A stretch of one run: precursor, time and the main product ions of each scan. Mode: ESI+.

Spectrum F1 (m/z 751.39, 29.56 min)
**25-100%** 631.4937
**0-25%** 343.9924 / 455.3934 / 458.2529 / 469.7161 / 543.3697 / 587.3952 / 621.3112 / 632.5159 / 663.4604 / 679.4921 / 691.4150 / 699.2144 / 705.2283 / 707.5806 / 719.6535 / 727.3998 / 732.5447 / 734.2350

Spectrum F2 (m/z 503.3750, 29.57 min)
**25-100%** 485.0489 / 486.0239 / 487.2015
**0-25%** 192.9933 / 317.1771 / 345.0664 / 374.1458 / 387.2659 / 415.4289 / 431.3119 / 443.1829 / 444.3199 / 445.1315 / 447.0875 / 457.1505 / 459.2086 / 460.4304 / 461.2339 / 461.8447 / 462.3534 / 471.2940 / 475.1113

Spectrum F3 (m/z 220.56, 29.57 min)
**25-100%** 177.0313 / 178.0679 / 179.0192 / 192.0876 / 202.1341 / 203.0947 / 204.2596
**0-25%** 134.0966 / 150.1152 / 151.1143 / 161.0012 / 162.0111 / 163.1970 / 163.8966 / 165.0289 / 174.1520 / 175.1426 / 176.1359 / 190.0932 / 191.1507 / 193.1441 / 205.0616

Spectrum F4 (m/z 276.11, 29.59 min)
**25-100%** 258.1284
**0-25%** 190.1669 / 201.9858 / 203.1133 / 204.0346 / 206.1411 / 216.0918 / 216.9171 / 218.0931 / 219.0905 / 230.1206 / 231.0051 / 232.1028 / 234.2125 / 240.0832 / 244.1076 / 245.1722 / 246.0860 / 247.1759 / 248.0252 / 257.2083 / 259.0745

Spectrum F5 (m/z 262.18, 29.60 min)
**25-100%** 244.1191
**0-25%** 174.0929 / 176.1366 / 178.0531 / 190.0032 / 202.2021 / 203.1396 / 204.0570 / 206.1096 / 216.1617 / 217.2449 / 218.0566 / 219.1367 / 220.1105 / 221.0240 / 231.0783 / 232.0975 / 234.1737 / 243.2297 / 245.0178 / 246.2216 / 247.1874

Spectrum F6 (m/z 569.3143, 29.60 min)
**25-100%** 511.3102 / 550.4135 / 551.2400
**0-25%** 261.2005 / 379.2560 / 392.1047 / 393.2651 / 452.1077 / 476.1805 / 483.2703 / 487.2914 / 500.9545 / 509.5562 / 523.2491 / 524.0837 / 525.0801 / 525.6860 / 528.2880 / 537.1947 / 538.2184 / 538.7872 / 552.2172

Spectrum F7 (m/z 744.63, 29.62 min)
**25-100%** 490.3279 / 685.2900 / 708.3444 / 726.3251 / 727.4164
**0-25%** 357.1559 / 410.9634 / 489.4385 / 555.1801 / 582.1212 / 585.3060 / 605.1777 / 611.4169 / 617.4573 / 619.3542 / 655.9174 / 666.3234 / 681.8256 / 687.4388 / 689.2964 / 700.2424 / 728.3952

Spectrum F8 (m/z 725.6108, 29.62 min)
**25-100%** 431.1616 / 432.1098 / 708.4044
**0-25%** 248.0781 / 271.9668 / 306.3116 / 341.2888 / 380.3003 / 389.1566 / 395.1726 / 416.1277 / 449.3034 / 473.9738 / 527.5460 / 545.4649 / 598.4159 / 626.3322 / 641.3391 / 682.2980 / 682.8994 / 683.9857 / 709.0826

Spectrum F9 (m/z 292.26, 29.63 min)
**25-100%** 219.1570 / 274.1048
**0-25%** 136.1410 / 204.1877 / 206.0758 / 220.1133 / 222.1982 / 230.1647 / 232.1783 / 233.0516 / 234.2654 / 236.1593 / 246.1870 / 247.1967 / 248.2393 / 250.0895 / 251.1796 / 260.9817 / 264.0651 / 265.0984 / 275.2136 / 278.1429

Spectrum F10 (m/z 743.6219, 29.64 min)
**25-100%** 725.3901
**0-25%** 359.1218 / 371.0919 / 395.3961 / 430.9865 / 471.0089 / 490.2231 / 537.1710 / 539.4684 / 567.1198 / 575.3260 / 577.2419 / 581.1412 / 584.2190 / 615.0092 / 641.2358 / 663.7061 / 671.4735 / 685.6605 / 711.2492 / 715.3229 / 728.5960

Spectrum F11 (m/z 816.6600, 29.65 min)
**25-100%** 758.4249 / 774.2282 / 780.2560
**0-25%** 287.0780 / 359.1751 / 416.2020 / 504.4301 / 505.5836 / 553.3007 / 592.5862 / 613.5501 / 669.4193 / 677.3063 / 684.3165 / 690.3673 / 726.3466 / 736.4804 / 769.7296 / 772.4818 / 788.3514 / 797.7291 / 799.0275

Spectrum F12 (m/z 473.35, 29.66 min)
**25-100%** 413.2857 / 431.2176 / 455.2032
**0-25%** 267.1310 / 298.2662 / 329.2309 / 346.2252 / 351.3356 / 371.2470 / 397.2156 / 412.4630 / 414.1760 / 427.2145 / 428.4836 / 429.2726 / 430.1907 / 432.1730 / 437.2740 / 441.1530 / 445.2281 / 454.2490 / 456.2112

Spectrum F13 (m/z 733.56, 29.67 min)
**25-100%** 257.1565 / 339.7270 / 362.9111 / 443.9026 / 462.1475 / 525.3987 / 548.2714 / 550.1205 / 654.2639 / 675.2051 / 685.0945 / 686.5558 / 687.2568 / 688.0980 / 689.2879 / 706.6546 / 715.3450
**0-25%** 332.1855 / 559.2281 / 609.1013 / 661.4312 / 697.6648

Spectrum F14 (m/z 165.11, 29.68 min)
**25-100%** 82.9424 / 122.9155 / 123.9429 / 147.0367 / 148.0038
**0-25%** 95.0464 / 122.1524 / 135.1585 / 136.9776

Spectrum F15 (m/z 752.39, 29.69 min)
**25-100%** 631.4016 / 632.5439
**0-25%** 269.1741 / 429.6832 / 438.7857 / 473.2333 / 489.4709 / 562.3039 / 572.0066 / 588.4471 / 624.3254 / 650.1284 / 652.5023 / 663.2712 / 688.0087 / 704.1417 / 704.7169 / 706.7553 / 708.4138 / 715.7433 / 718.9495 / 734.4452

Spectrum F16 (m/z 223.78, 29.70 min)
**25-100%** 164.0557 / 165.0626 / 181.1320 / 182.0360 / 182.8861 / 205.1301 / 206.0319
**0-25%** 135.9130 / 138.9735 / 139.9632 / 151.1153 / 153.0626 / 163.0935 / 177.0225 / 178.0833 / 178.9373 / 193.1676 / 194.0542 / 195.0766 / 196.0522 / 206.9891 / 208.1284

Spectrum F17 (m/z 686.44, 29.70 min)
**25-100%** 334.1978 / 337.1495 / 372.1555 / 393.2831 / 407.1009 / 523.6039 / 526.2996 / 595.1310 / 597.2822 / 604.5956 / 607.3062 / 639.9366 / 640.6429 / 641.6228 / 643.3700 / 645.6781 / 650.4400 / 656.7462 / 667.6599 / 668.3558 / 669.4288 / 670.2329

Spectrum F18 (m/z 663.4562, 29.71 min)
**25-100%** 543.3789 / 551.3470 / 607.2428
**0-25%** 458.2305 / 460.2543 / 463.0919 / 495.3491 / 509.3808 / 544.3753 / 547.4069 / 550.6378 / 583.1120 / 584.3547 / 603.6307 / 604.6677 / 617.1577 / 617.9883 / 620.2800 / 631.3468 / 635.3652 / 645.3654 / 646.1273

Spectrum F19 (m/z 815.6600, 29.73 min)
**25-100%** 725.4494 / 755.2041 / 757.1735 / 757.7175 / 769.1445 / 773.4059
**0-25%** 370.9142 / 385.3181 / 439.0823 / 481.3323 / 505.5063 / 539.2961 / 545.3309 / 546.5867 / 683.2446 / 685.5892 / 740.3285 / 755.8455 / 771.5641 / 772.5812 / 797.3511 / 799.4385

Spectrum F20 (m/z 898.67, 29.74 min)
**25-100%** 253.1021 / 438.1092 / 457.2006 / 473.4481 / 485.1472 / 492.1434 / 522.3623 / 524.1918 / 558.6116 / 596.3708 / 601.0018 / 651.5099 / 662.0032 / 747.9147 / 794.7037 / 815.2247 / 829.9786 / 835.1365 / 838.6174 / 862.1891 / 865.7457 / 880.4194

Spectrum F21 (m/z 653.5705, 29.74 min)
**25-100%** 369.1886 / 455.1472 / 593.0546 / 607.0593 / 609.1520 / 635.3309 / 636.2930
**0-25%** 229.2460 / 266.0708 / 345.2569 / 376.4393 / 383.3615 / 400.2951 / 401.3453 / 421.2751 / 455.7693 / 456.9077 / 503.4995 / 514.2972 / 568.4592 / 573.3809 / 595.7853

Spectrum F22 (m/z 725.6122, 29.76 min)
**25-100%** 431.0889
**0-25%** 247.1123 / 310.2613 / 349.3626 / 359.1383 / 420.4256 / 436.1911 / 445.3178 / 449.1005 / 459.2089 / 473.2283 / 484.4534 / 562.4532 / 566.2597 / 619.6108 / 657.2264 / 668.2781 / 677.4094 / 681.2921 / 682.3439 / 683.3748 / 707.3691

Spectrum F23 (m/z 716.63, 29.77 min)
**25-100%** 341.0040 / 424.2247 / 454.0963 / 670.2679 / 671.3838 / 688.1423 / 698.4166
**0-25%** 279.0759 / 328.1609 / 367.2457 / 467.4086 / 520.1738 / 533.4810 / 552.8505 / 591.0399 / 621.5353 / 636.7196 / 648.2959 / 655.2548 / 656.4347 / 672.5191 / 700.4181

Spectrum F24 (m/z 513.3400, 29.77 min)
**25-100%** 469.2731 / 470.3256 / 495.1927 / 496.0653
**0-25%** 288.1183 / 305.1606 / 363.2858 / 379.2705 / 413.3418 / 414.2374 / 427.2565 / 431.0302 / 439.1333 / 444.2957 / 451.3424 / 453.4229 / 468.3473 / 476.9965 / 481.2105 / 497.0342 / 497.9865 / 513.3430

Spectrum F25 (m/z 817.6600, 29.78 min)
**25-100%** 418.4000 / 537.5297 / 573.1597 / 641.3969 / 655.2715 / 759.2608 / 773.2866 / 775.4979 / 789.4169 / 799.2043
**0-25%** 324.3071 / 370.9345 / 410.3399 / 430.3427 / 479.1148 / 494.9716 / 611.4100 / 678.6957 / 726.5742 / 744.4973 / 777.1395 / 791.1981

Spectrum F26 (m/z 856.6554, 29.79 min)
**25-100%** 390.0687 / 414.1545 / 419.0446 / 430.0072 / 432.3876 / 439.2414 / 444.4398 / 490.4040 / 556.0733 / 575.3085 / 582.3100 / 585.3425 / 622.1733 / 669.4441 / 674.8088 / 698.3983 / 710.5179 / 728.1962 / 752.3220 / 776.5174 / 838.5368
**0-25%** 667.0917

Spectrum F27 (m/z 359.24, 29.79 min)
**25-100%** 300.1605 / 314.1633 / 315.1376 / 317.1327 / 331.1920 / 341.2311 / 342.1193
**0-25%** 230.0889 / 244.1820 / 259.1915 / 272.1487 / 286.1640 / 289.1785 / 298.1370 / 299.1562 / 301.1022 / 313.0718 / 316.0569 / 328.2490 / 329.9179 / 332.2438 / 340.2033

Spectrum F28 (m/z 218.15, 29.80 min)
**25-100%** 175.0246 / 176.0661 / 177.0384 / 190.0628 / 200.0683 / 200.9951
**0-25%** 125.8604 / 146.1294 / 147.0277 / 148.1914 / 148.9603 / 150.1821 / 158.1293 / 159.0404 / 159.9802 / 162.1165 / 172.0706 / 178.0410 / 188.1175 / 189.2297 / 202.0910 / 203.1849

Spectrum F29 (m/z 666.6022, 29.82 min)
**25-100%** 207.9990 / 348.1916 / 371.2625 / 383.2228 / 387.4074 / 443.1189 / 459.2325 / 486.3452 / 505.4121 / 567.6357 / 589.4354 / 604.9408 / 605.4876 / 609.4345 / 613.1393 / 620.2231 / 622.5066 / 623.1412 / 634.1236 / 647.9011 / 648.5151 / 649.2776

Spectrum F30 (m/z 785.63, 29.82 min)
**25-100%** 657.3862 / 683.1190 / 743.3699 / 767.6234
**0-25%** 395.1622 / 402.7670 / 437.1350 / 476.0100 / 489.4292 / 519.1685 / 559.5340 / 613.1648 / 659.3406 / 664.9631 / 701.6806 / 703.4587 / 717.0914 / 723.5477 / 725.7441 / 727.7850 / 741.1544 / 747.0915

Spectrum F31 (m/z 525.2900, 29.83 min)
**25-100%** 481.2229 / 507.2192 / 508.2634
**0-25%** 253.1305 / 277.0929 / 357.1640 / 363.1276 / 366.3509 / 389.4367 / 393.2542 / 395.1759 / 435.2305 / 436.2011 / 437.2475 / 466.2273 / 480.0499 / 488.8209 / 489.3517 / 495.0911 / 497.2722 / 506.2659 / 509.2503

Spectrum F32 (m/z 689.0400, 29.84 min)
**25-100%** 364.8763 / 371.1346 / 559.2969 / 629.4701 / 645.9838 / 670.2244 / 671.2490
**0-25%** 314.9954 / 383.3214 / 393.0530 / 407.2236 / 471.5084 / 488.2974 / 498.3324 / 499.5717 / 565.0009 / 571.4756 / 615.4926 / 630.6351 / 642.4301 / 653.4747 / 671.9883

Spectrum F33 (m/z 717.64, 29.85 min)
**25-100%** 385.2588 / 392.1155 / 397.1984 / 426.2939 / 444.1161 / 515.3128 / 516.3171 / 556.6932 / 568.4790 / 589.5063 / 671.0566 / 673.3966 / 699.1814
**0-25%** 284.9089 / 338.9760 / 530.4648 / 552.0669 / 587.5817 / 602.1847 / 613.3030 / 657.2133 / 689.3496

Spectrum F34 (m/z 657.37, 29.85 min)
**25-100%** 505.2022 / 589.0637 / 595.4370 / 639.2329
**0-25%** 257.2460 / 264.0681 / 267.2603 / 438.2457 / 463.4349 / 508.3622 / 510.9553 / 511.8157 / 520.8785 / 525.3854 / 557.3615 / 586.2528 / 586.8900 / 598.1178 / 629.2369 / 638.3795 / 640.5581 / 648.6263

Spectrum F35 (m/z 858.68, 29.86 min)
**25-100%** 245.9597 / 432.4273 / 486.3154 / 489.1975 / 502.2056 / 531.9368 / 535.0381 / 552.2265 / 725.1934 / 726.6189 / 757.2160 / 770.0717 / 773.9633 / 780.5174 / 800.4734 / 805.2953 / 812.5739 / 814.9661 / 815.4891 / 816.4160 / 816.9736 / 840.7240

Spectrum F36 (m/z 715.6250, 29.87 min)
**25-100%** 657.1830 / 697.1317
**0-25%** 315.1781 / 361.3100 / 404.9249 / 424.2797 / 480.2438 / 495.5524 / 503.2977 / 529.1442 / 539.4218 / 569.4419 / 569.9716 / 593.2190 / 621.2414 / 643.0175 / 646.2143 / 655.4632 / 656.3610 / 669.1323 / 671.2815 / 697.8939

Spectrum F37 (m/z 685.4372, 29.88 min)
**25-100%** 639.5327 / 641.2842 / 649.3145 / 667.4185 / 685.4462
**0-25%** 315.2389 / 461.1422 / 480.5039 / 506.0505 / 523.0740 / 525.0956 / 539.3411 / 558.8763 / 590.2400 / 593.0283 / 597.2596 / 600.4702 / 625.4917 / 627.3607 / 658.1450 / 668.3196 / 675.4980

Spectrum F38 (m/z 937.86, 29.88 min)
**25-100%** 319.3251 / 379.3215 / 407.0809 / 417.0328 / 476.0666 / 513.4935 / 516.2670 / 577.1613 / 607.5515 / 611.5281 / 671.4354 / 687.3877 / 807.4907 / 857.0880 / 866.9206 / 893.5662 / 899.0370 / 901.3650 / 905.3827 / 909.6696 / 919.2369
**0-25%** 521.2784

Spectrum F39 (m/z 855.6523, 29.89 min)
**25-100%** 389.4127 / 439.4113 / 521.2980 / 529.1339 / 578.1381 / 581.4268 / 587.2418 / 593.5948 / 653.0617 / 735.1659 / 765.4816 / 792.0507 / 793.3168 / 795.2933 / 809.4366 / 811.8581 / 837.0580 / 837.9975
**0-25%** 296.9452 / 569.4471 / 724.1182 / 811.2057

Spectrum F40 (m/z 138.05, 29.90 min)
**25-100%** 94.9464 / 95.9608 / 109.9568 / 110.9602 / 120.9418
**0-25%** 56.0682 / 67.9624 / 80.0082 / 83.1176 / 108.8553 / 120.0069

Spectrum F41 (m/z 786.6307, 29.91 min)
**25-100%** 321.2823 / 332.0886 / 399.1753 / 431.4366 / 432.1380 / 450.0044 / 484.2608 / 607.2034 / 624.9233 / 660.7890 / 663.5405 / 684.1428 / 701.4590 / 726.5391 / 728.3951 / 732.1421 / 742.3372 / 743.2309 / 744.2159 / 750.3168 / 758.1890 / 768.3651

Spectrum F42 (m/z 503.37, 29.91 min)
**25-100%** 193.0898 / 485.2397 / 486.3235 / 487.2314
**0-25%** 207.1191 / 372.2341 / 377.2002 / 420.1727 / 433.4982 / 435.0417 / 441.1958 / 442.2398 / 443.1380 / 444.1833 / 456.9609 / 458.2293 / 459.2523 / 460.1826 / 461.1657 / 475.4017 / 476.1849 / 503.3664

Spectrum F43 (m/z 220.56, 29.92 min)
**25-100%** 177.0615 / 177.9888 / 193.1514 / 202.1258 / 203.1078 / 204.0886
**0-25%** 122.0339 / 150.1648 / 151.0507 / 161.0985 / 162.1366 / 164.1590 / 165.1157 / 174.1756 / 175.0437 / 176.0971 / 179.0706 / 190.0168 / 191.1958 / 191.9837 / 205.0976 / 206.1515

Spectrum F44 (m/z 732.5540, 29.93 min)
**25-100%** 323.3587 / 376.2679 / 411.1746 / 425.2543 / 446.1444 / 475.1867 / 476.5134 / 532.3309 / 556.7199 / 558.3174 / 561.3483 / 569.9875 / 621.3449 / 628.5627 / 670.4615 / 674.4501 / 675.1901 / 687.3916 / 688.3237 / 705.1498 / 714.1950 / 714.9841

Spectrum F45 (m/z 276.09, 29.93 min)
**25-100%** 230.1348 / 248.0571 / 257.1330 / 258.1152 / 259.0978
**0-25%** 164.0372 / 178.0298 / 189.2142 / 190.0618 / 202.1726 / 204.1887 / 206.1041 / 216.0940 / 217.0422 / 218.2323 / 231.0888 / 232.0064 / 233.0525 / 234.1804 / 245.0398 / 247.0750 / 261.1241

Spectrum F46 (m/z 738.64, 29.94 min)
**25-100%** 295.7975 / 346.0735 / 371.2966 / 376.3156 / 423.1443 / 506.3125 / 538.7798 / 543.2383 / 551.8043 / 574.4503 / 577.9744 / 623.0339 / 639.5381 / 655.2714 / 658.1769 / 677.7404 / 680.2468 / 681.2202 / 694.1299 / 695.4401 / 720.3835 / 721.1465

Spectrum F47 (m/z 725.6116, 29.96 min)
**25-100%** 430.9750 / 432.0137 / 461.2434 / 563.9134
**0-25%** 306.3404 / 315.2638 / 325.3654 / 361.1581 / 394.0535 / 396.2507 / 410.3289 / 431.4940 / 437.0267 / 446.2335 / 449.0379 / 450.1895 / 555.0002 / 559.2805 / 573.1328 / 690.0944 / 691.6467 / 708.4703

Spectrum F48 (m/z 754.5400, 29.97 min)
**25-100%** 695.3073
**0-25%** 290.1589 / 327.2146 / 328.1060 / 390.1637 / 407.3165 / 438.4582 / 445.8392 / 458.9537 / 568.6269 / 571.4241 / 632.3017 / 633.9729 / 652.3473 / 680.6494 / 682.1512 / 685.9194 / 686.4335 / 692.3861 / 693.8833 / 736.4116 / 736.9504

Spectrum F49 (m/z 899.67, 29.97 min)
**25-100%** 400.1603 / 415.0321 / 471.1320 / 502.3981 / 523.2650 / 531.1968 / 553.1907 / 575.4138 / 593.1512 / 607.5423 / 617.0610 / 633.6531 / 671.4053 / 685.7529 / 696.2346 / 852.4309 / 853.0743 / 854.0535 / 855.6605 / 856.6001 / 863.3914 / 880.8709

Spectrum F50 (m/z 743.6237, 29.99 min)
**25-100%** 685.2172 / 725.3243
**0-25%** 298.1852 / 364.0301 / 393.7344 / 414.0365 / 439.1270 / 468.1904 / 543.5074 / 612.8979 / 615.6033 / 639.9636 / 656.3047 / 663.6158 / 675.1998 / 698.5777 / 701.1304 / 707.2491 / 714.4231 / 715.3726 / 726.5352 / 727.4738

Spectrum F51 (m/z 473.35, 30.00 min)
**25-100%** 413.2552 / 431.1796 / 455.2874 / 456.2681
**0-25%** 272.1403 / 286.1641 / 346.1208 / 371.2935 / 374.9488 / 388.1953 / 405.0431 / 410.3059 / 414.3200 / 427.2798 / 428.3022 / 429.1843 / 432.0845 / 437.0363 / 444.2308 / 445.0165 / 446.2180 / 454.2967

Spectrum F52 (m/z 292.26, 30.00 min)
**25-100%** 219.1782 / 274.1595
**0-25%** 164.0605 / 178.1698 / 209.9413 / 218.1728 / 220.0636 / 230.1261 / 233.0486 / 246.0972 / 247.1054 / 248.0502 / 249.0280 / 250.1368 / 251.0473 / 252.0415 / 256.0538 / 260.1225 / 264.2047 / 265.1098 / 275.0958 / 277.1590

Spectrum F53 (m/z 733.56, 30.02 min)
**25-100%** 289.3142 / 303.1115 / 308.9677 / 437.2572 / 457.2831 / 469.1972 / 477.3654 / 519.1602 / 521.0629 / 587.3517 / 597.0085 / 599.3066 / 606.2482 / 661.4836 / 665.4630 / 687.4593 / 688.0066 / 688.9284 / 705.4116 / 715.0521 / 716.1451
**0-25%** 689.9451

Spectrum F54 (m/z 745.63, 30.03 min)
**25-100%** 357.2856 / 471.4568 / 664.3487 / 683.2789 / 701.5577 / 727.3956 / 728.0837
**0-25%** 393.1380 / 408.1049 / 417.2585 / 479.1987 / 517.0324 / 539.4903 / 541.1740 / 613.4895 / 617.4267 / 643.4691 / 684.3868 / 686.3678 / 689.2510 / 700.9650 / 716.4583

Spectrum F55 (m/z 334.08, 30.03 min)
**25-100%** 288.1870 / 306.2712 / 315.1827 / 316.2061
**0-25%** 217.1070 / 230.1714 / 233.0275 / 252.2286 / 260.1747 / 262.0706 / 271.2050 / 274.2431 / 275.1722 / 287.3124 / 289.0914 / 290.1521 / 292.2013 / 293.0568 / 298.1969 / 302.2779 / 305.1849 / 317.1700

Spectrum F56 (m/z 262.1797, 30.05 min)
**25-100%** 244.1878
**0-25%** 164.1414 / 176.0555 / 188.0526 / 189.0110 / 190.1296 / 202.1276 / 203.2137 / 204.1783 / 206.1699 / 216.1077 / 217.1331 / 218.1619 / 219.0552 / 220.1190 / 229.1695 / 230.2234 / 232.2221 / 234.0563 / 243.2011 / 245.1575 / 247.2108

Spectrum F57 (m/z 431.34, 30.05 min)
**25-100%** 387.2447 / 413.2469 / 414.1411
**0-25%** 136.9154 / 179.0591 / 318.1370 / 330.3492 / 357.2554 / 359.1386 / 360.2905 / 362.6815 / 372.3788 / 385.2045 / 388.2522 / 389.3326 / 390.1451 / 396.3928 / 399.3025 / 401.1874 / 403.2514 / 404.2022 / 412.2437

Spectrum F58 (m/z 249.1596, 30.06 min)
**25-100%** 231.1395 / 232.1616
**0-25%** 137.0437 / 164.0787 / 177.1377 / 178.2043 / 189.1417 / 190.0600 / 191.0836 / 192.1210 / 193.0882 / 203.1095 / 204.0233 / 205.2188 / 206.0608 / 207.2657 / 208.1492 / 214.0757 / 219.2063 / 220.2421 / 221.1319 / 230.0922

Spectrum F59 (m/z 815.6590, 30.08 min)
**25-100%** 757.2816
**0-25%** 410.3831 / 413.3488 / 439.4238 / 473.0777 / 545.9885 / 643.2724 / 661.2271 / 669.4034 / 675.3626 / 683.3485 / 713.4200 / 725.2446 / 733.0103 / 747.4456 / 757.8691 / 771.4601 / 773.5495 / 774.9081 / 797.4974 / 798.1848 / 799.2703

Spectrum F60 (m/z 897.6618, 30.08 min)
**25-100%** 343.3485 / 400.3513 / 414.3501 / 427.1045 / 500.5026 / 563.3919 / 610.6112 / 641.7037 / 693.1266 / 699.1723 / 744.3234 / 762.6155 / 764.9155 / 813.6399 / 838.8686 / 840.9260 / 844.0033 / 845.7343 / 852.4136 / 856.4261 / 862.6968 / 880.6600

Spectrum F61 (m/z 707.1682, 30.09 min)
**25-100%** 587.4178
**0-25%** 348.2257 / 355.2147 / 366.2552 / 396.9222 / 497.4629 / 521.1677 / 545.3781 / 564.9459 / 591.7972 / 617.4413 / 619.2701 / 633.3176 / 647.3045 / 661.9660 / 662.5223 / 663.2607 / 668.9479 / 677.1752 / 688.1259 / 688.6562 / 689.3087

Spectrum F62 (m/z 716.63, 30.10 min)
**25-100%** 357.2499 / 398.9630 / 512.2322 / 548.4870 / 588.3320 / 589.2345 / 600.1881 / 613.1445 / 631.6537 / 646.4929 / 654.1529 / 658.3436 / 670.2629 / 671.6168 / 673.3341 / 680.4165 / 689.2386 / 698.3221 / 699.4865
**0-25%** 427.3308 / 433.1313 / 561.2845

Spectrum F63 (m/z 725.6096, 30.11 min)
**25-100%** 431.1160 / 449.1878 / 707.2699
**0-25%** 245.1807 / 364.0646 / 367.3860 / 397.3145 / 422.0060 / 445.1697 / 472.2087 / 517.4729 / 534.9184 / 579.4644 / 597.3115 / 605.5801 / 626.2212 / 637.2730 / 645.4116 / 657.4766 / 667.4272 / 679.6942 / 681.2018

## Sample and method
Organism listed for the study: Coral reef sea water
Acquired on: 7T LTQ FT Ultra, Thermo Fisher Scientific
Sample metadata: setting: near-shore hard bottom reef; material: seawater dissolved organic matter extract; method: reverse phase LC, positive ESI, FT-ICR; treatment: off reef seawater
Data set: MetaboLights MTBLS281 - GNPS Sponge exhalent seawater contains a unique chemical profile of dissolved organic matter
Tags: Coral reef sea water
